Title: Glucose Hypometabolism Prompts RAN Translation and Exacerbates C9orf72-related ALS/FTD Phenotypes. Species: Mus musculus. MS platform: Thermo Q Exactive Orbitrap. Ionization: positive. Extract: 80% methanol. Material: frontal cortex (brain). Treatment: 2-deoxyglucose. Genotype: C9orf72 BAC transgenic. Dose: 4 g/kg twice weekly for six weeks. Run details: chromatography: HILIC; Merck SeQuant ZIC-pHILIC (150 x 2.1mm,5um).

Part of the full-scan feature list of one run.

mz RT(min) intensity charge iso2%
102.055 7.69 1.5e5 - -
211.112 7.69 1.4e5 - -
144.065 7.69 1.3e5 - -
224.112 7.69 1.3e5 - -
191.084 7.69 9.7e4 - -
229.117 7.69 8.1e4 - -
151.055 7.69 7.3e4 - -
233.914 7.69 7.2e4 - -
206.991 7.69 6.8e4 - -
122.060 7.69 5.7e4 - -
214.126 7.69 5.1e4 - -
127.050 7.69 4.9e4 - -
130.065 7.69 4.8e4 - -
145.096 7.69 4.4e4 - -
295.164 7.69 4.1e4 - -
239.138 7.69 3.9e4 - -
253.179 7.69 3.6e4 - -
189.123 7.71 4.4e5 - -
283.139 7.71 1.8e5 - -
448.188 7.71 1.6e5 - -
385.254 7.71 7.4e4 - -
235.912 7.71 7.2e4 - -
216.079 7.71 6.8e4 - -
145.133 7.71 5.7e4 - -
289.205 7.71 5.4e4 - -
165.102 7.71 5.4e4 - -
224.185 7.71 5.3e4 - -
129.138 7.71 4.7e4 - -
194.084 7.71 4.4e4 - -
158.012 7.71 4.2e4 - -
286.104 7.73 3.7e5 1 -
371.149 7.73 3.6e5 - -
309.137 7.73 1.2e5 - -
118.065 7.73 8.8e4 - -
155.117 7.73 7.9e4 - -
153.102 7.73 7.4e4 - -
226.047 7.73 6.7e4 - -
195.112 7.73 6.7e4 - -
231.097 7.73 6.3e4 - -
610.181 7.73 6.1e4 - -
239.102 7.73 5.6e4 - -
385.074 7.73 5.5e4 - -
230.138 7.73 4.6e4 - -
185.114 7.73 4.2e4 - -
165.065 7.73 3.8e4 - -
318.162 7.73 3.7e4 - -
438.172 7.75 2.0e5 - -
168.065 7.75 1.8e5 - -
148.042 7.75 1.3e5 - -
227.104 7.75 1.2e5 - -
186.123 7.75 1.0e5 - -
635.278 7.75 9.7e4 - -
126.102 7.75 6.1e4 - -
111.091 7.75 5.4e4 - -
433.186 7.75 5.3e4 - -
160.133 7.75 5.3e4 - -
129.102 7.77 3.3e5 - -
168.122 7.77 1.9e5 - -
203.102 7.77 1.6e5 - -
262.175 7.77 1.4e5 - -
190.107 7.77 1.4e5 - -
329.620 7.77 1.2e5 - -
530.222 7.77 1.2e5 - -
196.096 7.77 8.1e4 - -
352.122 7.77 5.2e4 - -
575.246 7.77 4.2e4 - -
231.133 7.79 3.1e5 - -
148.060 7.79 2.2e5 - -
350.172 7.79 1.4e5 - -
143.081 7.79 1.2e5 - -
145.062 7.79 9.8e4 - -
186.075 7.79 7.9e4 - -
205.064 7.79 6.2e4 - -
288.202 7.81 4.3e5 - -
428.173 7.81 3.5e5 - -
145.065 7.81 3.2e5 - -
507.168 7.81 3.0e5 - -
148.042 7.81 1.8e5 - -
372.317 7.81 1.4e5 - -
296.109 7.81 1.3e5 - -
145.079 7.81 1.3e5 - -
199.180 7.81 1.2e5 - -
632.269 7.81 8.9e4 - -
89.059 7.81 7.1e4 - -
106.065 7.81 6.7e4 - -
234.133 7.81 6.2e4 - -
116.047 7.81 3.6e4 - -
198.123 7.83 4.7e5 1 -
613.296 7.83 2.6e5 1 -
817.392 7.83 2.3e5 1 -
416.190 7.83 2.1e5 - -
278.192 7.83 1.9e5 - -
264.153 7.83 1.2e5 - -
318.136 7.83 1.2e5 - -
734.318 7.83 9.4e4 - -
251.184 7.83 8.6e4 - -
536.163 7.83 6.4e4 - -
85.039 7.83 6.4e4 - -
154.133 7.83 5.6e4 - -
289.135 7.85 1.1e5 - -
227.061 7.85 9.7e4 - -
372.197 7.85 8.3e4 - -
315.165 7.85 8.2e4 - -
179.063 7.85 7.7e4 - -
140.070 7.85 5.9e4 - -
167.053 7.87 4.9e5 - -
244.056 7.87 3.1e5 - -
227.070 7.87 3.0e5 - -
162.098 7.87 2.5e5 - -
135.076 7.87 1.9e5 - -
224.579 7.87 1.8e5 - -
287.094 7.87 9.1e4 - -
398.157 7.87 6.6e4 - -
260.159 7.87 6.4e4 - -
288.166 7.87 6.1e4 - -
143.117 7.87 4.2e4 - -
157.071 7.89 2.9e5 - -
227.067 7.89 1.7e5 - -
281.148 7.89 1.5e5 - -
117.102 7.89 1.3e5 - -
214.090 7.89 1.2e5 - -
150.077 7.89 1.2e5 - -
553.264 7.89 1.2e5 - -
428.674 7.89 1.1e5 - -
216.088 7.89 8.3e4 - -
176.127 7.91 2.5e5 - -
136.112 7.91 8.4e4 - -
84.081 7.91 8.1e4 - -
284.115 7.91 7.0e4 - -
131.081 7.91 6.5e4 - -
198.167 7.91 6.1e4 - -
188.077 7.93 2.2e5 - -
218.107 7.93 1.3e5 - -
407.183 7.93 1.1e5 - -
172.107 7.93 1.0e5 - -
193.143 7.93 9.6e4 - -
82.048 7.93 7.2e4 - -
133.064 7.93 4.9e4 - -
120.065 7.93 4.9e4 - -
836.867 7.93 4.8e4 - -
334.182 7.93 4.8e4 - -
224.127 7.93 4.7e4 - -
261.143 7.93 4.6e4 - -
235.114 7.95 5.7e5 1 -
155.081 7.95 1.6e5 - -
205.126 7.95 9.7e4 - -
170.096 7.95 9.4e4 - -
159.157 7.95 9.2e4 - -
276.125 7.95 7.9e4 - -
219.097 7.95 7.8e4 - -
461.192 7.95 6.1e4 - -
228.231 7.95 5.7e4 - -
330.058 7.95 5.6e4 - -
137.107 7.95 5.5e4 - -
439.210 7.95 5.4e4 - -
341.130 7.95 4.4e4 - -
185.164 7.97 1.6e5 - -
166.107 7.97 1.6e5 - -
366.175 7.97 1.4e5 - -
180.101 7.97 8.7e4 - -
216.122 7.97 8.1e4 - -
508.170 7.97 5.8e4 - -
186.112 7.97 5.5e4 - -
252.143 7.97 4.9e4 - -
186.185 7.97 4.8e4 - -
113.107 7.99 1.6e5 - -
839.373 7.99 6.5e4 - -
447.147 7.99 4.0e4 - -
115.050 7.99 3.6e4 - -
112.087 8.01 3.1e5 - -
212.127 8.01 2.7e5 - -
134.117 8.01 1.9e5 - -
161.107 8.01 1.2e5 - -
284.159 8.01 6.8e4 - -
227.047 8.01 6.3e4 - -
153.065 8.01 5.0e4 - -
158.165 8.01 4.8e4 - -
161.070 8.01 4.3e4 - -
331.001 8.01 4.0e4 - -
257.096 8.03 5.9e5 1 -
94.065 8.03 5.0e5 1 -
192.122 8.03 3.6e5 - -
137.070 8.03 2.0e5 - -
269.123 8.03 1.7e5 - -
235.912 8.03 1.1e5 - -
227.104 8.03 1.1e5 - -
123.091 8.03 8.0e4 - -
273.069 8.03 8.0e4 - -
261.180 8.03 7.0e4 - -
141.102 8.03 7.0e4 - -
227.126 8.03 5.9e4 - -
108.068 8.03 5.2e4 - -
170.117 8.03 4.2e4 - -
200.175 8.05 5.7e5 - -
227.097 8.05 4.5e5 - -
213.122 8.05 2.9e5 - -
152.070 8.05 2.4e5 - -
132.076 8.05 1.8e5 - -
211.112 8.05 1.2e5 - -
228.097 8.05 8.8e4 - -
